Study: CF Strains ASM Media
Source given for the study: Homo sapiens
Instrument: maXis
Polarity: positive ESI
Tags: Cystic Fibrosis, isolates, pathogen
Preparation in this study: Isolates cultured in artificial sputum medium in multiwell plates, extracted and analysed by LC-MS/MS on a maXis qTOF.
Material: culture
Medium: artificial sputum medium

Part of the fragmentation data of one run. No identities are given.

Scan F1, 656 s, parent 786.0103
strong (>30%): 184.075 641.505
medium (5-30%): 165.012 200.124 203.129 230.200 515.989 725.549 782.557 783.049

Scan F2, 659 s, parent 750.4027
strong (>30%): 709.380 710.382 711.377
medium (5-30%): 83.089 157.121 186.080 605.546 606.550 709.081 712.375

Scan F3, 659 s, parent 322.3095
strong (>30%): 322.311
medium (5-30%): 96.047 97.052 110.061 133.071 144.059 238.181
weak (<5%): 124.075 167.074 222.190

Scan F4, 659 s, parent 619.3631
strong (>30%): 151.071 239.149 261.205 264.271 540.363 599.574 617.564 617.627 619.366
medium (5-30%): 147.091

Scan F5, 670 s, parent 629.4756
strong (>30%): 629.474
medium (5-30%): 177.105 265.192 340.173 360.285 386.086 462.162 530.004 608.070 627.402

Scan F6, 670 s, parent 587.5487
strong (>30%): 587.547
medium (5-30%): 87.047 171.034 241.222 283.265 311.304 423.769 429.290 463.410 585.613

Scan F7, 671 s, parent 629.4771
strong (>30%): 629.474
medium (5-30%): 117.093 217.015 263.121 277.214 335.260 417.251 586.987 626.904 627.397

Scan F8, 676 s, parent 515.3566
strong (>30%): 515.354
medium (5-30%): 123.125 228.233 371.093 399.812 470.319 474.276 489.790 512.529 513.420

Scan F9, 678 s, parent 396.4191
strong (>30%): 396.419
medium (5-30%): 131.091 172.119 172.172 184.074 228.231 256.269 269.299 284.299 394.343

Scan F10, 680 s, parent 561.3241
strong (>30%): 282.289 310.308 559.379 559.516 561.319
medium (5-30%): 327.361 515.319 516.314 558.324 558.442

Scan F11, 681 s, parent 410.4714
strong (>30%): 410.473
medium (5-30%): 147.002 167.018 168.042 174.052 186.219 242.279 353.189 368.389 380.987

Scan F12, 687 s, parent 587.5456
strong (>30%): 587.544
medium (5-30%): 82.953 121.101 153.042 175.034 292.212 417.335 545.367 569.197 585.486

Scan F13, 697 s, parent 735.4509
strong (>30%): 735.448
medium (5-30%): 145.994 184.078 413.213 437.310 492.084 575.505 597.487 598.481 695.460

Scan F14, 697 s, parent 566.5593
strong (>30%): 264.267 265.271 310.311
medium (5-30%): 270.315 282.279 282.319 283.281 311.314 521.576 564.523

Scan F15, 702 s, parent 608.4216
strong (>30%): 608.422
weak (<5%): 176.064 266.288 296.330 458.091 548.901 578.366 580.016 590.616 606.673

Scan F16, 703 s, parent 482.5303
strong (>30%): 480.544 482.533
medium (5-30%): 128.138 254.284 255.287 258.279 270.080 384.675 464.518 466.513

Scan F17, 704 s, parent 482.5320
strong (>30%): 480.518 480.553 482.532
medium (5-30%): 218.177 226.254 255.296 257.296 283.323 284.299 457.866

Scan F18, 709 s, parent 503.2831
strong (>30%): 457.276 503.281
medium (5-30%): 175.150 176.064 227.089 278.046 282.235 399.227 459.281 460.445

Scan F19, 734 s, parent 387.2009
strong (>30%): 341.192 387.198
medium (5-30%): 178.093 269.007 269.101 308.169 311.346 324.329 385.158 385.264

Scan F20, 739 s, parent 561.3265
strong (>30%): 559.379 559.519 561.328
medium (5-30%): 116.973 196.096 361.347 515.326 530.893 559.153 559.586

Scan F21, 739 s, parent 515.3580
strong (>30%): 515.355
medium (5-30%): 158.966 233.794 256.266 283.267 427.268 453.770 481.088 512.497 513.397

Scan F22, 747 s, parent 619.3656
strong (>30%): 619.369
medium (5-30%): 110.058 158.976 348.980 477.391 489.225 527.343 561.507 605.865 616.566

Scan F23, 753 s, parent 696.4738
strong (>30%): 560.501
medium (5-30%): 203.139 264.260 520.600 561.502 562.541 596.474 598.510 675.925 694.619

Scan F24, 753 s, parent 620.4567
strong (>30%): 560.496 561.506
medium (5-30%): 125.895 149.036 359.207 393.973 469.210 539.995 573.344 618.002

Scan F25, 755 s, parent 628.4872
strong (>30%): 560.502
medium (5-30%): 136.124 182.201 325.666 337.267 409.394 561.502 562.513 626.423 626.640

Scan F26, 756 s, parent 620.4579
strong (>30%): 560.503 561.504 618.602
medium (5-30%): 80.953 82.946 477.984 534.806 540.007 564.664 573.341

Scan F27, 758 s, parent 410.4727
strong (>30%): 410.472
medium (5-30%): 115.966 186.222 208.113 243.290 280.222 342.197 353.235 354.143 373.271

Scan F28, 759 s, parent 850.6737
strong (>30%): 850.674
medium (5-30%): 80.952 140.994 184.892 198.864 540.934 598.551 651.373 763.077 848.610

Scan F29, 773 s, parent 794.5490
strong (>30%): 495.263 551.331 552.327 607.392 608.391 663.454 664.460 665.459
medium (5-30%): 130.100 132.104

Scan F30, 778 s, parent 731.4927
strong (>30%): 686.440 687.443
medium (5-30%): 86.102 617.510 688.451 689.439 728.491
weak (<5%): 276.964 319.937 517.516
